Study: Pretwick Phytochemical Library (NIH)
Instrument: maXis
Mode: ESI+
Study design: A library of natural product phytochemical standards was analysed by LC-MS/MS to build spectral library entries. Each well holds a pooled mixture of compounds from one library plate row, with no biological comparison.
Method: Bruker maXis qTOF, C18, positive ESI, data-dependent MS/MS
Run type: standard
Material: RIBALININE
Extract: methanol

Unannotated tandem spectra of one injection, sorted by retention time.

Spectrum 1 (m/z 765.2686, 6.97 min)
质荷比, 相对强度
128.959, 58.3
144.928, 46.9
145.960, 32.3
158.962, 35.4
181.846, 33.3
184.881, 32.3
184.929, 32.3
185.970, 38.5
198.110, 47.9
233.088, 30.2
250.163, 40.6
250.185, 47.9
269.865, 38.5
279.074, 52.1
280.085, 31.2
287.090, 51.0
319.974, 31.2
371.159, 38.5
406.968, 41.7
427.242, 38.5
483.354, 58.3
537.398, 100.0
538.400, 39.6
587.138, 38.5
593.376, 35.4
645.616, 31.2
732.255, 38.5
736.289, 32.3

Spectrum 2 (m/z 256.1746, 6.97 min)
质荷比, 相对强度
116.109, 100.0
147.022, 83.1
172.174, 86.8
194.862, 79.3
211.116, 83.1
235.932, 84.9
240.157, 62.3
254.145, 96.3

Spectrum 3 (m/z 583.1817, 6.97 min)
质荷比, 相对强度
133.087, 100.0
152.082, 62.7
155.061, 62.7
158.955, 47.4
177.113, 61.0
184.892, 76.2
185.886, 54.2
199.142, 88.1
216.172, 77.9
225.969, 88.1
241.999, 79.6
243.953, 62.7
265.093, 83.0
269.861, 66.1
282.285, 74.5
298.203, 54.2
304.119, 86.4
326.167, 57.6
339.294, 47.4
393.207, 50.8
396.834, 45.7
434.169, 44.0
439.343, 47.4
463.234, 59.3
481.326, 49.1
509.582, 55.9
581.363, 83.0
581.457, 49.1

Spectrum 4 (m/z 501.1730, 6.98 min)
质荷比, 相对强度
134.995, 75.6
145.093, 93.3
159.972, 97.7
164.934, 91.1
228.119, 82.2
233.873, 68.9
236.140, 82.2
236.893, 77.8
286.800, 71.1
290.103, 42.2
328.269, 71.1
358.440, 48.9
363.215, 31.1
371.159, 71.1
431.089, 95.6
436.220, 73.3
454.282, 60.0
462.288, 77.8
467.286, 77.8
498.474, 73.3
499.332, 100.0

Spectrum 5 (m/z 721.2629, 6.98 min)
质荷比, 相对强度
133.980, 34.0
158.960, 53.2
184.887, 100.0
186.872, 27.7
199.994, 37.2
226.952, 39.4
255.146, 52.1
301.211, 61.7
306.822, 41.5
357.141, 40.4
368.213, 28.7
371.140, 24.5
371.167, 36.2
385.165, 20.2
422.328, 17.0
453.158, 35.1
465.026, 28.7
537.403, 21.3
539.403, 40.4
547.504, 47.9
580.037, 34.0
646.684, 33.0
660.426, 35.1
692.398, 41.5
704.639, 31.9
717.445, 22.3
719.333, 37.2
719.482, 30.9

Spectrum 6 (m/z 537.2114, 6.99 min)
质荷比, 相对强度
129.987, 77.4
165.121, 100.0
175.074, 96.2
177.110, 62.3
197.119, 81.2
199.108, 71.7
200.898, 69.8
223.139, 56.6
230.742, 52.8
258.833, 54.7
268.085, 39.6
307.191, 77.4
318.875, 58.5
322.167, 64.2
325.096, 60.4
331.725, 52.8
353.891, 60.4
369.206, 69.8
371.166, 66.0
371.212, 71.7
441.121, 51.0
449.277, 51.0
492.254, 62.3
500.217, 37.7
519.963, 77.4
534.339, 81.2
534.854, 64.2
535.443, 41.5

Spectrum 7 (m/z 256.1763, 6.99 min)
质荷比, 相对强度
102.095, 100.0
130.124, 54.7
152.178, 46.9
158.157, 37.5
172.174, 100.0
200.199, 57.8
212.230, 67.2
230.869, 7.8
246.006, 79.7

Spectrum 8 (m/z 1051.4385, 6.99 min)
质荷比, 相对强度
537.391, 100.0
538.397, 29.2
539.396, 10.3

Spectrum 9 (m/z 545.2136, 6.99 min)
质荷比, 相对强度
159.899, 100.0
184.889, 65.5
185.910, 82.7
199.029, 34.5
218.069, 53.4
284.274, 41.4
349.191, 56.9
349.409, 44.8
372.173, 43.1
376.712, 70.7
394.763, 43.1
408.471, 36.2
427.036, 62.1
428.056, 44.8
459.330, 56.9
460.530, 44.8
462.081, 51.7
479.353, 65.5
483.130, 60.3
501.393, 65.5
505.336, 55.2
510.085, 60.3
535.218, 34.5
540.609, 50.0
542.420, 65.5
542.620, 93.1
543.046, 51.7
543.401, 79.3

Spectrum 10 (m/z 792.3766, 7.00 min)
质荷比, 相对强度
103.849, 7.1
129.983, 7.7
206.102, 7.1
226.957, 9.9
231.132, 7.5
245.888, 6.9
277.171, 6.5
302.078, 7.7
330.190, 7.1
381.211, 8.9
392.756, 7.5
397.381, 8.5
449.209, 6.7
461.055, 9.3
475.565, 10.5
526.304, 8.5
537.283, 6.7
537.392, 100.0
537.527, 8.1
538.400, 53.5
539.231, 8.9
539.399, 13.6
596.540, 8.1
692.214, 7.1
727.334, 6.7
732.599, 8.5
735.424, 8.5
788.442, 6.9

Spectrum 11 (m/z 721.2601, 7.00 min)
质荷比, 相对强度
109.104, 98.2
128.955, 58.2
184.099, 69.1
184.883, 52.7
207.141, 100.0
216.921, 56.4
226.951, 61.8
311.304, 61.8
339.997, 83.7
344.803, 63.6
347.770, 54.6
362.949, 67.3
371.159, 56.4
373.244, 76.4
375.894, 61.8
383.172, 54.6
389.863, 58.2
391.326, 54.6
406.755, 72.7
416.202, 67.3
417.246, 60.0
421.211, 61.8
440.148, 52.7
450.822, 54.6
538.958, 65.4
567.726, 54.6
576.365, 87.2
719.567, 67.3

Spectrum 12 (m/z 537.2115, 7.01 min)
质荷比, 相对强度
133.097, 75.0
162.107, 73.2
178.119, 62.5
182.997, 55.4
184.883, 78.6
189.014, 100.0
189.181, 71.4
219.114, 85.7
233.079, 58.9
241.059, 76.8
251.143, 83.9
285.326, 66.1
325.172, 64.3
325.890, 64.3
369.208, 76.8
371.236, 62.5
379.775, 80.4
392.812, 55.4
410.449, 67.9
417.080, 82.1
441.151, 57.1
474.291, 58.9
494.125, 55.4
495.205, 73.2
498.417, 57.1
526.830, 55.4
533.319, 55.4
534.349, 67.9

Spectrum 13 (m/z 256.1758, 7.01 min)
质荷比, 相对强度
100.091, 63.6
102.094, 100.0
103.098, 30.9
109.066, 90.9
142.124, 85.4
148.962, 65.4
172.971, 65.4
226.131, 72.7

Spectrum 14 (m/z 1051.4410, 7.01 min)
质荷比, 相对强度
537.394, 100.0
538.396, 37.9
539.394, 14.1

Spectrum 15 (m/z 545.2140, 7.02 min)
质荷比, 相对强度
105.000, 84.4
183.902, 100.0
195.046, 65.5
209.049, 63.8
218.099, 34.5
247.069, 63.8
283.269, 75.9
293.036, 55.2
339.165, 77.6
361.291, 60.3
368.965, 58.6
379.178, 65.5
407.229, 51.7
439.280, 37.9
452.485, 41.4
459.126, 53.4
463.174, 29.3
464.164, 41.4
464.219, 41.4
479.293, 48.3
487.849, 67.2
488.113, 51.7
500.409, 44.8
512.088, 65.5
514.342, 51.7
521.662, 65.5
539.167, 27.6

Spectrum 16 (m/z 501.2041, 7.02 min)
质荷比, 相对强度
99.084, 100.0
121.065, 54.2
160.043, 72.9
162.908, 96.6
162.941, 62.7
164.071, 88.2
184.889, 47.5
188.014, 72.9
223.062, 57.6
223.091, 57.6
225.111, 59.3
234.165, 83.1
257.896, 45.8
259.112, 67.8
272.874, 83.1
290.795, 66.1
294.123, 89.8
305.165, 69.5
331.218, 35.6
363.773, 79.7
410.304, 78.0
411.272, 61.0
437.218, 79.7
440.229, 54.2
469.237, 44.1
470.752, 42.4
499.350, 47.5
499.395, 71.2

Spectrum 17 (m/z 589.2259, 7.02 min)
质荷比, 相对强度
177.135, 26.3
184.883, 49.2
211.130, 17.5
217.922, 63.2
225.117, 47.4
226.961, 63.2
227.129, 61.4
244.834, 61.4
263.882, 8.8
302.203, 72.0
304.776, 75.5
318.847, 52.7
361.234, 91.3
382.261, 43.9
430.267, 79.0
459.344, 43.9
463.898, 93.0
536.781, 47.4
545.354, 45.6
545.438, 63.2
546.366, 52.7
553.294, 100.0
583.299, 31.6
587.022, 50.9
587.396, 91.3
587.625, 31.6

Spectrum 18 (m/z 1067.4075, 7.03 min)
质荷比, 相对强度
135.000, 31.2
250.884, 32.8
264.206, 37.7
271.243, 29.5
307.974, 34.4
313.133, 30.3
313.186, 39.4
365.114, 45.9
371.159, 40.2
388.665, 26.2
400.848, 33.6
433.472, 31.2
537.325, 30.3
537.385, 60.6
537.519, 33.6
538.394, 54.1
552.414, 35.3
553.373, 100.0
554.392, 61.5
555.269, 30.3
555.435, 28.7
556.280, 28.7
557.276, 40.2
600.861, 27.1
622.116, 27.9
641.128, 28.7
978.052, 30.3
1023.935, 27.1

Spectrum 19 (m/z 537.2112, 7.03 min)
质荷比, 相对强度
96.924, 50.0
145.007, 83.9
148.923, 77.4
154.055, 61.3
185.095, 72.6
185.892, 75.8
195.068, 70.9
207.124, 70.9
224.136, 95.1
230.915, 74.2
234.144, 67.7
252.128, 69.4
271.952, 51.6
272.103, 87.1
297.132, 64.5
306.314, 100.0
371.213, 58.1
389.168, 53.2
393.227, 58.1
407.174, 51.6
465.207, 96.8
474.707, 72.6
494.568, 51.6
528.467, 56.5
533.604, 64.5
534.464, 69.4
535.320, 54.8
535.385, 79.0

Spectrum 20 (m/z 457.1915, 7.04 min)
质荷比, 相对强度
101.981, 62.3
111.115, 73.6
133.090, 62.3
142.150, 18.9
184.905, 24.5
213.189, 100.0
223.130, 43.4
223.878, 9.4
233.976, 56.6
237.012, 73.6
249.993, 79.2
261.132, 77.4
308.820, 67.9
346.403, 73.6
370.263, 54.7
375.798, 43.4
391.244, 92.4
411.240, 79.2
455.348, 58.5
455.411, 39.6

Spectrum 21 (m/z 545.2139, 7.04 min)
质荷比, 相对强度
155.111, 93.9
165.180, 65.3
193.058, 73.5
226.880, 81.6
240.963, 93.9
250.308, 26.5
276.331, 36.7
292.988, 65.3
298.169, 63.3
298.967, 55.1
305.750, 10.2
319.138, 61.2
324.365, 87.7
364.818, 89.8
371.167, 98.0
373.179, 83.7
375.787, 69.4
391.153, 85.7
398.215, 65.3
445.287, 44.9
461.313, 49.0
479.298, 65.3
487.322, 100.0
511.350, 85.7
511.823, 100.0
512.318, 85.7
542.417, 59.2
543.307, 44.9

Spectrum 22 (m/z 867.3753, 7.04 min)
质荷比, 相对强度
117.069, 5.1
129.985, 6.1
148.086, 7.5
184.894, 5.5
194.088, 6.5
226.949, 5.9
263.714, 6.5
276.103, 7.2
279.879, 5.8
310.385, 5.1
311.136, 6.4
367.041, 5.4
375.135, 5.7
391.744, 5.7
487.792, 5.3
532.529, 5.1
535.772, 5.7
537.395, 100.0
537.457, 5.9
537.495, 6.2
538.392, 26.0
539.393, 13.7
540.404, 8.0
667.746, 5.1
686.348, 6.1
725.861, 5.4
797.540, 6.8
865.536, 5.4

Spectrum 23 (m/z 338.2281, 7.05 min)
质荷比, 相对强度
100.989, 7.5
104.021, 7.9
109.067, 18.3
109.083, 6.7
110.092, 6.7
120.080, 8.3
123.064, 10.0
128.039, 8.9
132.918, 7.5
135.104, 7.5
136.115, 10.8
150.092, 21.7
152.105, 15.9
157.847, 7.3
164.108, 18.5
183.096, 7.3
194.081, 15.9
195.089, 31.1
196.089, 7.3
206.120, 8.3
209.137, 8.5
224.128, 100.0
225.133, 15.2
226.137, 15.7
256.269, 6.9
316.293, 7.3
331.353, 10.6
336.251, 46.9

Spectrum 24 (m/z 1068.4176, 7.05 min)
质荷比, 相对强度
135.002, 20.7
158.962, 20.7
226.945, 26.0
311.287, 27.8
313.177, 27.2
316.184, 24.3
325.244, 20.1
388.862, 19.5
409.253, 19.5
422.860, 27.8
423.089, 30.2
427.201, 21.3
436.478, 19.5
492.861, 19.5
520.032, 26.0
536.011, 21.9
537.389, 32.0
538.403, 33.1
553.372, 100.0
554.368, 20.1
555.364, 29.0
556.280, 23.7
590.824, 23.1
610.343, 27.8
626.633, 18.9
685.774, 18.9
873.365, 27.2
894.483, 22.5

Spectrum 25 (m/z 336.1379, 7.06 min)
质荷比, 相对强度
108.048, 8.1
108.073, 4.0
109.099, 15.9
136.038, 4.8
137.096, 7.3
149.083, 4.2
150.090, 24.5
151.091, 4.5
152.104, 21.7
153.115, 4.2
164.107, 6.4
178.118, 5.0
182.115, 4.1
182.800, 4.5
194.082, 9.2
195.090, 13.3
210.861, 5.0
223.794, 4.2
224.086, 4.1
224.127, 100.0
225.128, 15.1
226.134, 7.5

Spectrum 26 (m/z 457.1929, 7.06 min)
质荷比, 相对强度
108.977, 21.9
125.063, 34.2
127.007, 54.8
146.068, 83.5
172.072, 57.5
191.119, 42.4
191.179, 56.2
292.790, 43.8
314.896, 54.8
315.232, 49.3
317.895, 57.5
324.730, 100.0
330.132, 72.6
361.189, 20.5
369.038, 6.8
372.126, 34.2
429.318, 54.8

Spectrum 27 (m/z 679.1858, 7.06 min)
质荷比, 相对强度
124.079, 71.5
163.122, 91.1
165.927, 92.9
180.092, 80.4
216.927, 91.1
219.176, 78.6
242.150, 78.6
267.132, 78.6
281.222, 66.1
315.126, 66.1
373.190, 66.1
389.101, 62.5
402.240, 85.7
424.195, 73.2
426.251, 67.9
449.340, 76.8
501.928, 71.5
506.048, 71.5
509.775, 89.3
537.352, 87.5
537.387, 100.0
651.379, 69.7
658.821, 73.2
662.894, 64.3
667.344, 91.1
670.237, 66.1
676.377, 64.3
677.472, 71.5

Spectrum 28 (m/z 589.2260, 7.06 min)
质荷比, 相对强度
97.024, 59.6
155.064, 65.4
180.892, 100.0
184.883, 59.6
186.166, 69.3
204.984, 53.8
207.109, 63.5
243.124, 98.1
252.865, 55.8
259.940, 63.5
275.058, 61.5
281.296, 63.5
285.807, 57.7
307.143, 63.5
327.242, 61.5
353.858, 92.3
440.340, 71.1
460.795, 86.5
487.541, 73.1
493.700, 73.1
504.303, 55.8
529.899, 78.8
544.072, 90.4
555.360, 73.1
577.508, 63.5
582.743, 65.4
586.391, 73.1
587.640, 61.5

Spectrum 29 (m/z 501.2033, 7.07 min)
质荷比, 相对强度
145.004, 57.9
147.046, 78.9
158.968, 100.0
168.072, 75.5
169.044, 49.1
176.037, 40.4
184.892, 64.9
185.891, 38.6
195.065, 68.4
202.889, 42.1
227.131, 66.7
236.844, 43.9
241.068, 80.8
256.001, 43.9
281.870, 72.0
346.773, 57.9
364.251, 61.4
371.243, 52.6
436.240, 54.4
438.217, 57.9
449.209, 49.1
499.288, 63.2
499.368, 47.4

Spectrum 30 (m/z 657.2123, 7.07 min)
质荷比, 相对强度
121.096, 12.3
137.080, 11.8
160.080, 12.3
161.076, 11.3
163.112, 17.3
164.117, 12.8
164.952, 12.3
215.926, 15.3
219.175, 22.8
220.176, 12.0
224.771, 12.8
250.944, 11.0
267.122, 100.0
268.126, 24.1
269.125, 18.5
277.148, 13.5
284.281, 11.8
321.293, 10.8
321.821, 11.3
323.187, 75.4
324.185, 33.3
357.149, 10.8
376.241, 12.8
415.173, 41.6
416.183, 11.0
471.236, 16.8
472.219, 10.8
527.295, 15.3

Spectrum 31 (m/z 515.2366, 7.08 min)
质荷比, 相对强度
97.022, 12.7
104.998, 5.9
115.022, 86.0
116.027, 14.0
128.946, 16.3
142.889, 19.9
143.017, 100.0
144.023, 33.0
145.012, 14.5
161.032, 24.4
200.123, 16.7
221.110, 17.2
226.948, 26.7
238.147, 14.9
269.858, 22.6
282.161, 20.4
283.211, 10.0
284.150, 16.7
334.126, 12.2
345.216, 19.9
357.141, 11.3
406.218, 17.2
407.197, 14.0
439.305, 24.0
457.801, 23.1
512.295, 20.4
513.422, 32.1

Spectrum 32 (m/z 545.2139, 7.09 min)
质荷比, 相对强度
103.867, 48.1
107.968, 64.8
112.958, 75.9
135.115, 59.3
164.115, 63.0
193.008, 79.7
226.948, 59.3
229.121, 88.9
267.125, 100.0
277.085, 40.8
288.924, 63.0
291.895, 75.9
291.950, 42.6
295.001, 51.9
302.871, 61.1
343.128, 59.3
356.175, 66.7
381.079, 38.9
421.257, 94.4
426.399, 57.4
474.681, 70.4
479.197, 63.0
481.142, 77.8
540.364, 42.6
542.068, 88.9
542.657, 94.4
543.376, 51.9
543.631, 85.2

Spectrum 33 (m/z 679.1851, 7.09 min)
质荷比, 相对强度
120.077, 58.6
192.248, 42.9
219.170, 61.4
233.772, 74.3
242.919, 70.0
250.783, 52.9
252.881, 41.4
252.991, 72.9
267.122, 51.4
269.946, 40.0
301.166, 58.6
311.293, 41.4
331.164, 48.6
349.178, 51.4
353.270, 41.4
400.840, 52.9
402.340, 81.4
456.507, 42.9
501.910, 47.1
525.780, 51.4
537.388, 100.0
538.387, 52.9
540.420, 57.1
543.093, 61.4
572.492, 45.7
635.903, 65.7
676.408, 48.6
677.442, 50.0

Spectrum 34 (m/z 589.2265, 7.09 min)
质荷比, 相对强度
102.912, 34.2
109.885, 46.4
147.003, 41.5
166.818, 48.8
184.888, 41.5
267.079, 41.5
284.174, 48.8
294.878, 53.7
304.261, 52.4
305.257, 100.0
306.233, 48.8
307.212, 56.1
311.898, 54.9
316.165, 47.6
323.251, 45.1
335.222, 37.8
341.162, 39.0
355.117, 40.3
389.132, 43.9
419.412, 39.0
422.004, 31.7
441.168, 42.7
485.355, 32.9
506.334, 50.0
515.358, 30.5
543.399, 34.2
560.183, 37.8
587.418, 64.6

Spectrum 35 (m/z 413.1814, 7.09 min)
质荷比, 相对强度
180.079, 46.8
182.039, 93.6
190.036, 21.3
212.141, 100.0
297.286, 66.0
322.096, 38.3
324.859, 68.1
371.144, 87.3
373.175, 78.7
380.333, 34.0
388.402, 76.6
400.008, 66.0
413.179, 91.5

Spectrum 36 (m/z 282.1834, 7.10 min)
质荷比, 相对强度
95.094, 100.0
97.065, 81.9
97.100, 54.2
107.088, 52.1
108.085, 72.4
109.104, 37.2
111.081, 90.4
111.115, 42.6
114.093, 40.4
114.131, 56.4
121.099, 56.4
123.121, 59.6
125.094, 55.3
135.118, 40.4
139.113, 48.9
142.158, 48.9
163.147, 51.1
166.071, 39.4
170.161, 46.8
177.172, 36.2
184.002, 48.9
191.185, 48.9
197.105, 37.2
219.179, 48.9
224.249, 46.8
238.255, 47.9
247.250, 50.0
266.248, 44.7

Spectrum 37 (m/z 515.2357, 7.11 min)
质荷比, 相对强度
96.924, 42.3
105.001, 73.2
115.023, 56.1
133.033, 40.6
133.090, 34.2
135.044, 41.5
138.135, 32.5
139.075, 27.6
143.016, 100.0
144.016, 31.7
158.965, 26.8
161.021, 40.6
175.958, 32.5
177.087, 36.6
190.965, 36.6
201.898, 32.5
216.131, 33.3
280.972, 28.5
282.108, 34.2
282.874, 39.8
296.909, 30.1
310.196, 36.6
345.214, 30.9
400.263, 31.7
436.661, 30.9
482.269, 35.8
492.971, 46.3
513.404, 30.1

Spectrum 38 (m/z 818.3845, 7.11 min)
质荷比, 相对强度
537.393, 100.0
538.397, 33.1
539.394, 10.4

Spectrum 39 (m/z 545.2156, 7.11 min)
质荷比, 相对强度
134.088, 100.0
177.105, 87.3
181.932, 78.7
186.889, 76.6
199.165, 83.0
200.879, 89.4
213.107, 89.4
219.185, 61.7
227.123, 76.6
233.140, 72.4
246.106, 25.5
279.064, 38.3
295.874, 76.6
310.781, 55.3
347.789, 76.6
351.985, 68.1
366.675, 70.2
401.211, 89.4
403.147, 68.1
463.182, 59.6
471.491, 78.7
480.357, 78.7
511.854, 87.3
541.189, 72.4
541.758, 59.6
543.325, 74.5
543.437, 66.0
543.520, 59.6

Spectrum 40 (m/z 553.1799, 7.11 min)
质荷比, 相对强度
172.085, 58.0
176.106, 50.6
180.034, 35.8
224.882, 40.7
231.057, 53.1
238.104, 35.8
243.065, 45.7
252.988, 43.2
266.128, 100.0
296.329, 59.3
298.335, 45.7
336.342, 38.3
358.260, 53.1
360.085, 42.0
371.155, 38.3
409.188, 53.1
419.189, 48.1
419.217, 56.8
420.183, 39.5
427.962, 60.5
438.268, 38.3
463.182, 37.0
471.253, 37.0
478.513, 66.6
481.662, 50.6
523.259, 45.7
551.416, 74.1
551.640, 98.8

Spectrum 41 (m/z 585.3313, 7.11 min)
质荷比, 相对强度
105.881, 11.9
135.000, 14.7
162.941, 13.6
166.009, 10.2
182.085, 9.9
189.987, 11.3
240.031, 16.0
269.267, 14.3
279.134, 9.6
291.168, 11.3
301.069, 12.3
301.138, 14.0
303.186, 11.9
304.260, 100.0
305.265, 33.8
307.213, 11.9
342.723, 15.4
369.792, 13.3
381.192, 12.6
385.177, 9.9
428.205, 10.6
459.301, 13.0
542.161, 11.6
552.536, 10.9
582.201, 12.3
582.431, 18.1
583.385, 10.9
583.469, 11.3

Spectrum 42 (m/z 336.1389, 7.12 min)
质荷比, 相对强度
96.043, 22.0
109.064, 17.2
147.078, 19.9
150.086, 19.9
163.150, 23.1
171.871, 15.6
194.926, 10.8
195.085, 26.3
195.124, 6.5
216.995, 21.5
223.990, 12.9
224.130, 100.0
224.166, 5.4
225.135, 23.7
227.234, 26.3
230.047, 9.7
278.167, 17.2
327.761, 5.4

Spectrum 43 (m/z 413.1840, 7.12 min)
质荷比, 相对强度
120.991, 59.2
124.000, 32.7
126.152, 22.5
153.053, 81.6
172.903, 79.6
179.180, 100.0
210.922, 73.5
280.109, 55.1
297.282, 42.8
313.753, 65.3
341.151, 67.4
371.167, 75.5
409.715, 75.5

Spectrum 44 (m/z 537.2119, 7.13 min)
质荷比, 相对强度
119.026, 62.5
121.989, 62.5
123.095, 100.0
127.111, 70.3
227.129, 57.8
236.024, 67.2
264.795, 68.7
294.937, 65.6
297.207, 54.7
304.804, 70.3
320.812, 64.1
336.053, 62.5
345.277, 65.6
369.206, 87.5
381.328, 56.2
408.456, 60.9
422.434, 54.7
424.212, 65.6
429.747, 90.6
446.056, 84.4
465.018, 54.7
490.799, 60.9
500.071, 56.2
501.746, 56.2
511.359, 84.4
534.334, 60.9
534.395, 59.4
535.159, 57.8

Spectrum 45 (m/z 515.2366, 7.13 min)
质荷比, 相对强度
105.003, 7.6
107.008, 5.0
107.964, 5.0
115.022, 28.5
118.017, 10.2
123.077, 8.6
143.016, 100.0
144.018, 21.9
158.962, 10.0
161.022, 10.4
167.063, 10.2
181.055, 8.3
197.967, 8.8
215.786, 7.8
249.122, 4.8
287.195, 6.7
343.132, 10.2
407.153, 10.4
467.420, 8.6
477.304, 8.8

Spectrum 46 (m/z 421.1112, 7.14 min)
质荷比, 相对强度
114.887, 57.6
123.044, 33.7
146.986, 40.2
148.933, 51.1
153.056, 100.0
154.938, 42.4
157.029, 28.3
172.072, 54.3
174.982, 29.3
213.006, 30.4
219.984, 5.4
222.913, 43.5
243.242, 46.7
277.119, 37.0
322.307, 23.9
324.189, 35.9
324.243, 17.4
346.199, 60.9
357.044, 45.7
373.164, 32.6
394.218, 29.3
407.852, 10.9
419.278, 21.7

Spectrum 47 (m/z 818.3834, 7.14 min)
质荷比, 相对强度
128.955, 6.7
161.014, 8.3
243.939, 6.9
252.883, 11.3
304.133, 6.7
308.208, 8.1
309.117, 6.9
357.157, 9.5
421.249, 7.3
450.831, 7.9
462.720, 7.3
483.770, 7.7
487.247, 9.9
536.242, 7.5
537.178, 7.1
537.392, 100.0
538.304, 12.8
538.393, 57.9
539.416, 36.4
540.393, 11.7
541.393, 8.1
544.147, 9.1
546.294, 9.7
553.252, 8.7
569.882, 7.7
662.085, 7.7
667.730, 7.3
706.616, 7.3

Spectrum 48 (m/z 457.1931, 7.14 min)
质荷比, 相对强度
140.157, 52.5
155.893, 78.7
192.227, 41.0
199.128, 65.6
256.100, 39.3
260.132, 54.1
270.123, 31.2
277.056, 68.8
293.704, 47.5
320.266, 80.4
332.030, 72.2
347.173, 82.0
355.827, 91.8
369.991, 36.1
382.468, 54.1
388.124, 67.2
401.219, 77.0
419.262, 75.4
422.975, 100.0
434.223, 11.5
440.416, 13.1
455.309, 57.4

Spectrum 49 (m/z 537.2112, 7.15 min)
质荷比, 相对强度
131.937, 63.2
143.013, 61.7
155.069, 57.3
176.153, 61.7
197.170, 60.3
221.084, 67.7
285.081, 83.8
312.000, 82.3
345.792, 64.7
369.215, 58.8
388.709, 57.3
397.779, 88.2
403.699, 58.8
423.224, 63.2
424.979, 75.0
431.147, 72.1
458.270, 58.8
460.544, 60.3
468.092, 60.3
474.378, 57.3
479.228, 60.3
500.307, 100.0
502.277, 75.0
507.729, 66.1
515.223, 60.3
530.042, 58.8
534.345, 75.0
535.340, 61.7

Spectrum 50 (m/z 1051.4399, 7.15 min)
质荷比, 相对强度
537.394, 100.0
538.397, 38.7
539.395, 12.0

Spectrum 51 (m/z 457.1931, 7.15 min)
质荷比, 相对强度
128.032, 68.3
144.976, 55.6
145.907, 68.3
171.069, 69.8
187.039, 49.2
206.889, 30.2
223.931, 41.3
225.109, 63.5
234.266, 52.4
241.130, 77.8
242.098, 49.2
276.027, 77.8
311.846, 100.0
325.208, 63.5
333.755, 58.7
340.229, 55.6
345.266, 36.5
370.719, 38.1
382.849, 39.7
395.412, 57.2
404.892, 63.5
413.321, 49.2
425.155, 84.1
431.850, 71.4
455.220, 57.2
455.284, 61.9
